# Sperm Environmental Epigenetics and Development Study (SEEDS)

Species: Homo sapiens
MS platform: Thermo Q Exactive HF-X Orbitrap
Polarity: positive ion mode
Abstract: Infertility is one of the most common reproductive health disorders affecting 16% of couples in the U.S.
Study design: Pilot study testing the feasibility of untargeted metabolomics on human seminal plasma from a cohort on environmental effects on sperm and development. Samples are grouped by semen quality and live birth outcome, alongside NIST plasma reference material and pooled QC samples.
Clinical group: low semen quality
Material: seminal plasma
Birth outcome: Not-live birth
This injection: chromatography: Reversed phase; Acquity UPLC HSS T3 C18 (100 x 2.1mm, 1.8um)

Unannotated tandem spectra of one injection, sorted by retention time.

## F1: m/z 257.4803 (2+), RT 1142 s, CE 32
strong (>30%): 125.026 180.962 194.978 196.956 202.886 210.972 218.880 224.988
medium (5-30%): 51.940 67.935 80.948 82.944 87.080 140.069 144.959 146.976 163.979 166.946 181.961 182.942 197.955 199.874 200.896 200.952 203.882 211.046 212.985 214.968 216.893 217.887 219.883 220.885 226.956 227.452 228.981 242.998

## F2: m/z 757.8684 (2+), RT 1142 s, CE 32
strong (>30%): 184.073 598.893 612.906
medium (5-30%): 291.802 302.791 303.802 307.798 308.802 372.708 374.718 405.869 435.911 439.909 453.927 552.188 552.864 554.177 564.839 584.890 592.209 593.200 594.217 594.898 596.900 597.893 599.882 607.233 609.239 663.286 665.307 743.876 759.835 771.853 789.361 916.819 917.826

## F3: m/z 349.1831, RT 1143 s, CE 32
strong (>30%): 349.183
medium (5-30%): 200.878 218.891 272.982 302.946 320.960
weak (<5%): 64.977 80.948 139.016 165.860 199.869 216.874 217.882 232.906 250.960 302.802 303.961 338.970

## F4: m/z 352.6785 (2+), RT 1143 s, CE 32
strong (>30%): 352.679
medium (5-30%): 57.070 147.117 191.143 203.873 222.018 230.060 246.091 262.049 271.110 278.080 279.081 291.077 305.945 323.956 324.648 344.663 403.203 459.266
weak (<5%): 202.870 204.873 208.040 219.864 220.882 221.884 248.072 263.053 264.029 296.616 306.943 316.632 324.956 325.148 342.026 345.166 460.266

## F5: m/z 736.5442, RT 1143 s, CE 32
strong (>30%): 74.097

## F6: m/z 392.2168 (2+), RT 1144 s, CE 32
strong (>30%): 352.678 353.179
medium (5-30%): 57.070 147.117 278.081 359.692 377.740 403.204 459.265
weak (<5%): 148.121 149.059 191.141 262.049 270.281 271.109 279.079 324.647 353.671 360.195 360.690 378.241

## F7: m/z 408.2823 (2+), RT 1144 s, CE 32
strong (>30%): 184.074 352.678 353.178
medium (5-30%): 57.070 86.096 104.107 147.117 256.003 293.152 353.678 354.178 359.691 360.194 360.689 377.736 391.806 398.778 399.278 399.776 400.811 459.266
weak (<5%): 80.948 93.070 148.122 259.003 262.052 264.270 278.079 279.083 324.644 361.906 378.232 401.306 403.200 548.221 552.313

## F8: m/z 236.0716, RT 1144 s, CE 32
strong (>30%): 107.961 125.972 174.007 176.023
medium (5-30%): 51.941 67.935 75.935 80.948 83.930 89.951 90.977 101.940 104.949 105.034 106.943 106.964 108.959 118.943 119.951 121.978 127.968 130.943 144.958 146.011 147.990 173.975 175.998 181.929 189.958 190.041 192.918 194.000 207.967 208.046 221.954 222.028

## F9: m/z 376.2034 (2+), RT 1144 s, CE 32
strong (>30%): 352.678 353.179
medium (5-30%): 57.070 90.977 158.965 215.845 266.982 296.954 348.407 357.418 376.199 459.260
weak (<5%): 57.754 73.839 78.741 80.948 91.541 159.432 278.077 316.956 320.863 324.643 403.208

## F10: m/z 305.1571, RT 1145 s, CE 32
strong (>30%): 202.874 218.868 220.884 305.158
medium (5-30%): 51.940 67.935 84.938 201.865 203.880 216.890 219.875 221.885 230.866 234.900 242.905 290.963
weak (<5%): 68.943 90.976 102.948 144.960 183.857 184.864 185.871 200.857 204.883 217.856 220.833 232.884 236.879 248.879 258.843 272.950 276.850 276.945 277.849 291.963

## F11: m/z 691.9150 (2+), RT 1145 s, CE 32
strong (>30%): 647.425 691.914
medium (5-30%): 147.117 420.100 423.174 479.234 535.299 552.192 591.373 592.210 608.251 648.242 648.418 662.454 664.308 704.352 705.352 720.381 721.381 752.363 1326.760
weak (<5%): 367.109 553.189 593.220 594.208 607.230 632.248 649.278 663.297 665.328 688.307 706.343 722.365 1194.674 1325.719 1327.717

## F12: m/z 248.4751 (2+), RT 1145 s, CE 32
strong (>30%): 159.066 188.021 220.445 227.452 227.952 236.459
medium (5-30%): 96.938 99.044 99.082 114.948 115.075 116.985 128.964 146.976 147.990 152.987 175.987 186.006 188.092 189.006 203.879 205.012 208.884 216.095 218.450 220.041 220.944 229.449 233.156 234.029 234.460 235.019 241.857 289.919

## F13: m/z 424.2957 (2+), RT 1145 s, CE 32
strong (>30%): 184.074 399.278 399.777
medium (5-30%): 86.097 259.002 264.268 293.152 293.653 294.159 300.161 398.777 408.783 415.790
weak (<5%): 67.054 81.070 93.070 95.085 104.106 121.101 125.001 185.077 256.004 258.002 286.143 286.647 294.661 352.680 398.270 408.283 414.787 415.289 551.315 552.313 614.484

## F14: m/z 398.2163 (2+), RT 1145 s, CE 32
strong (>30%): 57.070 147.117 184.074 256.004 352.682 353.677 354.183 398.212
medium (5-30%): 66.173 80.948 86.097 114.123 165.976 212.597 353.183 354.677 459.270 476.164 724.463

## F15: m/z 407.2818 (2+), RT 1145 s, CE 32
strong (>30%): 57.070 147.117 256.003 353.176 353.676 359.189 359.688 391.308 398.277 398.779 400.312
medium (5-30%): 67.054 79.054 81.070 86.097 93.070 95.086 104.107 148.121 184.073 255.008 264.270 268.191 352.681 354.176 367.699 376.700 377.233 382.305 391.811 397.778 400.815 490.232 517.365 547.230 564.240

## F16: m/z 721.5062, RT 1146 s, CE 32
strong (>30%): 59.061
medium (5-30%): 184.073
weak (<5%): 58.065 664.319

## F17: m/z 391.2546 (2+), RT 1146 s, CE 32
strong (>30%): 57.070 147.117 149.023 282.936 300.946 352.675 359.189 376.921 377.239
medium (5-30%): 71.086 84.938 102.948 144.996 161.132 163.008 167.034 182.243 258.117 264.930 266.980 347.091 359.688 367.703 368.230 370.232 376.700 377.740 384.249 473.159 477.221 490.166 491.170 547.235 551.291 565.324 601.542

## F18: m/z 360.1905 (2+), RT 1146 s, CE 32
strong (>30%): 352.679 353.180
medium (5-30%): 57.070 80.948 186.984 262.049 278.081 279.076 324.646 346.929 403.204 459.265
weak (<5%): 51.924 61.021 79.288 90.976 111.301 126.700 147.116 191.143 266.982 291.077 298.306 301.789 319.800 321.817 353.676 545.616

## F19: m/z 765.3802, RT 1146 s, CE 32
strong (>30%): 552.194 592.225 664.319
medium (5-30%): 102.091 319.994 420.100 460.128 536.160 608.256 632.254 648.289 663.313 696.309 765.376
weak (<5%): 58.065 100.112 101.107 102.128 184.074 288.006 356.094 362.087 364.037 476.165 496.130 576.191 591.212 607.247 647.289 664.540 664.581 703.340 719.361

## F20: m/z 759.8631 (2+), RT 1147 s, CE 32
strong (>30%): 184.074
weak (<5%): 125.000 185.077

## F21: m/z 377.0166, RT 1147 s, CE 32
strong (>30%): 340.404 349.409
medium (5-30%): 67.935 90.977 144.961 183.859 201.866 202.875 203.879 218.869 278.944 290.963 296.954 302.803 310.968 312.376 314.968 316.961 317.384 321.379 327.404 328.402 337.411 339.407 346.922 348.412 348.827 348.916 349.900 352.681 353.680 356.418 358.414

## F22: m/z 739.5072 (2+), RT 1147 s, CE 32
strong (>30%): 184.074 264.268 566.858 730.000 730.492 730.993
medium (5-30%): 151.786 302.818 450.719 451.720 513.778 528.781 567.862 700.478 843.358 1344.784

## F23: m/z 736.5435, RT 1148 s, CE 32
strong (>30%): 74.096
medium (5-30%): 184.074
weak (<5%): 69.045

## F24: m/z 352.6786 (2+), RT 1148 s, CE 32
strong (>30%): 203.873 219.866 221.884 305.944 306.942 323.955 324.955 352.679
medium (5-30%): 57.070 80.948 90.977 191.143 199.889 201.885 202.871 204.874 217.891 218.866 220.883 222.018 222.883 257.945 262.049 263.054 266.981 273.942 278.082 287.934 291.950 304.941 322.954 324.645 337.971 341.962 403.204 459.264

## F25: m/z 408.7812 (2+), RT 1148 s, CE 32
strong (>30%): 184.074
medium (5-30%): 86.097 95.087 104.108 182.108 259.002 261.313 279.141 288.390 293.155 302.799 340.433 352.680 353.180 353.681 399.278 399.781 400.276 408.782

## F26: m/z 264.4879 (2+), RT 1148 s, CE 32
strong (>30%): 227.452 227.951 234.459 236.457
medium (5-30%): 57.935 74.937 96.938 128.964 146.974 203.882 209.877 210.882 218.446 220.444 220.945 229.449 229.949 234.960 236.957 241.858 243.465 243.965 271.908 289.919
weak (<5%): 72.937 106.960 114.948 135.970 144.959 206.868 208.883 224.881 225.455 226.956 249.872 290.918

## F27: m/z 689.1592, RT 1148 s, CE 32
strong (>30%): 689.160
medium (5-30%): 73.047 361.029
weak (<5%): 91.058 216.800 431.101

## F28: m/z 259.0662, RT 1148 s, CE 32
strong (>30%): 185.030 215.040 245.051
medium (5-30%): 51.940 67.935 167.020 183.016 197.030 201.024 201.866 203.881 218.867 219.876 220.882 227.051 231.036
weak (<5%): 58.065 80.947 82.945 84.937 102.948 132.958 144.957 170.118 200.862 202.875 212.972 213.023

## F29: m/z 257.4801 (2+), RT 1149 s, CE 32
strong (>30%): 125.026 180.962 194.978 196.956 202.886 210.972 218.882
medium (5-30%): 51.940 67.935 72.938 80.948 82.944 87.080 140.068 144.959 166.946 177.545 182.941 184.880 188.910 197.959 199.873 200.895 203.882 208.178 211.978 214.966 216.890 217.882 219.878 220.445 220.883 224.988 227.452 228.983 243.001

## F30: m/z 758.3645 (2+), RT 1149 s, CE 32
strong (>30%): 184.074
weak (<5%): 125.000 598.891
